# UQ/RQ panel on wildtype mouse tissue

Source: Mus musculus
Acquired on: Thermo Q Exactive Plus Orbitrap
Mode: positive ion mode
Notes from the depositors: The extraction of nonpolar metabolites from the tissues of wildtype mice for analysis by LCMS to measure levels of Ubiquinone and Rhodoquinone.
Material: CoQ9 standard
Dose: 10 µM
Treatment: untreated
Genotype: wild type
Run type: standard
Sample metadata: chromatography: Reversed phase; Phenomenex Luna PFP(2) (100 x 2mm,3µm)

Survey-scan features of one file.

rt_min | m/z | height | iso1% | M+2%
0.74 | 647.5 | 2.7e4 | - | -
0.74 | 880.6 | 8.8e3 | - | -
0.75 | 790.6 | 2.8e4 | 52 | -
0.75 | 787.6 | 1.0e4 | - | -
0.75 | 603.5 | 8.0e3 | - | -
0.76 | 641.4 | 1.0e4 | 41 | -
0.77 | 792.6 | 1.6e4 | 46 | -
0.78 | 742.5 | 1.7e4 | 37 | -
0.78 | 758.6 | 1.4e4 | - | -
0.78 | 628.5 | 2.2e4 | - | -
0.78 | 848.6 | 1.8e4 | 57 | -
0.78 | 748.5 | 1.6e4 | 45 | -
0.80 | 704.5 | 2.0e4 | 53 | -
0.81 | 928.6 | 9.0e3 | 57 | -
0.82 | 660.5 | 2.6e4 | 38 | -
0.82 | 684.2 | 1.5e4 | - | -
0.82 | 661.5 | 1.0e4 | - | -
0.83 | 884.6 | 1.6e4 | 63 | -
0.83 | 616.5 | 2.6e4 | 42 | -
0.84 | 846.4 | 2.9e4 | 57 | -
0.84 | 867.4 | 1.0e4 | - | -
0.84 | 658.5 | 7.6e3 | - | -
0.84 | 851.4 | 1.7e4 | 53 | 29
0.85 | 840.6 | 2.7e4 | 49 | -
0.86 | 814.6 | 1.1e4 | - | -
0.86 | 603.5 | 7.1e3 | - | -
0.87 | 603.5 | 8.2e3 | - | -
0.87 | 681.5 | 7.4e3 | - | -
0.88 | 619.5 | 1.6e4 | - | -
0.88 | 964.7 | 1.0e4 | - | -
0.88 | 603.5 | 7.0e3 | - | -
0.88 | 812.5 | 2.0e4 | - | -
0.88 | 768.3 | 1.5e4 | - | -
0.88 | 773.8 | 1.2e4 | - | -
0.89 | 838.6 | 2.3e4 | 55 | -
0.89 | 768.8 | 1.5e4 | - | -
0.89 | 688.6 | 2.8e4 | 53 | -
0.89 | 768.8 | 1.2e4 | - | -
0.89 | 782.6 | 8.4e3 | - | -
0.89 | 628.5 | 2.4e4 | - | -
